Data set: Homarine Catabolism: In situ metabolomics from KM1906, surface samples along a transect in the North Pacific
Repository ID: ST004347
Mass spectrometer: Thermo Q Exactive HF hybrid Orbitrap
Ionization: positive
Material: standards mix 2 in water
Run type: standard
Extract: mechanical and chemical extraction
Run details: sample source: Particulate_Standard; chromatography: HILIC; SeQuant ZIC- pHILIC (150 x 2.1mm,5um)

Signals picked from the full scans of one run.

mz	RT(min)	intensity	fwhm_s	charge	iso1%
220.133	7.87	1.5e5	11	-	-
256.264	7.87	1.2e5	14	-	-
290.269	7.87	1.0e5	25	-	-
161.096	7.87	9.7e4	15	-	-
398.078	7.87	9.2e4	27	-	-
234.185	7.87	7.8e4	11	-	-
95.050	7.87	7.5e4	6	-	-
294.206	7.87	7.2e4	5	-	-
98.985	7.87	6.4e4	10	-	-
288.290	7.87	6.4e4	5	-	-
315.301	7.87	6.2e4	14	-	-
227.212	7.87	5.7e4	5	-	-
431.385	7.87	5.2e4	14	-	-
663.454	7.87	5.0e4	5	-	-
371.327	7.87	4.9e4	14	-	-
105.034	7.87	4.9e4	11	-	-
384.358	7.87	4.8e4	8	-	-
432.239	7.87	4.6e4	7	-	-
680.481	7.87	4.6e4	11	-	-
425.267	7.87	4.2e4	11	-	-
244.263	7.87	4.2e4	7	-	-
227.183	7.87	4.0e4	35	-	-
708.513	7.87	4.0e4	7	-	-
436.342	7.87	4.0e4	15	-	-
438.379	7.87	3.9e4	10	-	-
157.170	7.87	3.9e4	25	-	-
243.207	7.87	3.5e4	16	-	-
262.144	7.87	3.1e4	17	-	-
84.081	7.88	1.9e5	23	-	-
443.135	7.90	4.7e4	14	-	-
94.546	7.91	1.3e5	14	-	-
86.097	7.91	4.9e4	60	-	-
74.024	7.93	1.4e5	20	-	-
149.094	7.93	2.8e4	8	-	-
312.041	7.94	1.7e5	138	-	-
150.101	7.94	4.2e4	17	-	-
89.108	7.94	4.0e4	37	-	-
174.076	7.94	3.3e4	21	-	-
131.090	7.97	3.4e4	19	-	-
292.139	7.97	3.3e4	20	-	-
113.048	8.00	8.5e4	5	-	-
113.060	8.02	9.6e4	12	-	-
193.134	8.02	2.9e4	12	-	-
339.130	8.03	1.4e5	38	1	19
211.093	8.03	5.3e4	18	-	-
101.026	8.03	2.9e4	21	-	-
257.100	8.05	1.1e5	23	-	-
144.102	8.05	3.6e4	34	-	-
250.051	8.05	2.8e4	5	-	-
60.058	8.06	5.3e4	5	-	-
66.035	8.06	3.1e4	28	-	-
85.029	8.08	8.1e4	28	-	-
308.134	8.08	6.3e4	24	-	-
182.024	8.08	3.4e4	6	-	-
104.037	8.08	3.0e4	33	-	-
189.076	8.10	6.0e4	18	-	-
355.136	8.10	5.0e4	21	-	-
140.143	8.10	3.8e4	12	-	-
226.108	8.10	3.7e4	8	-	-
188.128	8.10	3.0e4	29	-	-
170.092	8.10	2.9e4	11	-	-
269.011	8.10	2.8e4	5	-	-
131.070	8.11	6.0e4	20	-	-
313.089	8.11	5.8e4	21	-	-
85.051	8.11	4.6e4	4	-	-
145.097	8.11	2.8e4	17	-	-
167.107	8.11	2.8e4	16	-	-
87.045	8.13	1.3e5	24	-	-
97.040	8.13	6.1e4	25	-	-
234.134	8.13	4.0e4	23	-	-
95.546	8.13	3.4e4	13	-	-
94.546	8.14	1.9e5	16	-	-
280.175	8.14	1.6e5	17	-	-
206.102	8.14	1.6e5	19	-	-
190.050	8.14	6.4e4	36	-	-
455.181	8.14	6.3e4	30	-	-
120.056	8.14	5.0e4	18	-	-
96.056	8.14	4.4e4	23	-	-
125.045	8.14	4.3e4	9	-	-
396.037	8.14	4.3e4	23	-	-
115.095	8.14	4.1e4	18	-	-
135.067	8.14	3.9e4	17	-	-
256.166	8.14	3.4e4	11	-	-
128.071	8.14	2.8e4	10	-	-
118.123	8.16	4.4e4	32	-	-
84.056	8.16	3.7e4	5	-	-
230.175	8.16	3.5e4	32	-	-
88.051	8.16	3.2e4	29	-	-
127.050	8.16	3.2e4	15	-	-
123.117	8.16	2.8e4	31	-	-
177.069	8.19	6.0e4	30	-	-
225.072	8.19	4.5e4	22	-	-
184.030	8.19	2.9e4	13	-	-
123.007	8.19	2.9e4	7	-	-
539.132	8.20	1.5e5	16	-	-
348.115	8.20	1.2e5	20	1	29
187.079	8.20	1.0e5	30	-	-
325.161	8.20	6.9e4	20	-	-
509.161	8.20	5.7e4	8	-	-
91.042	8.20	5.6e4	29	-	-
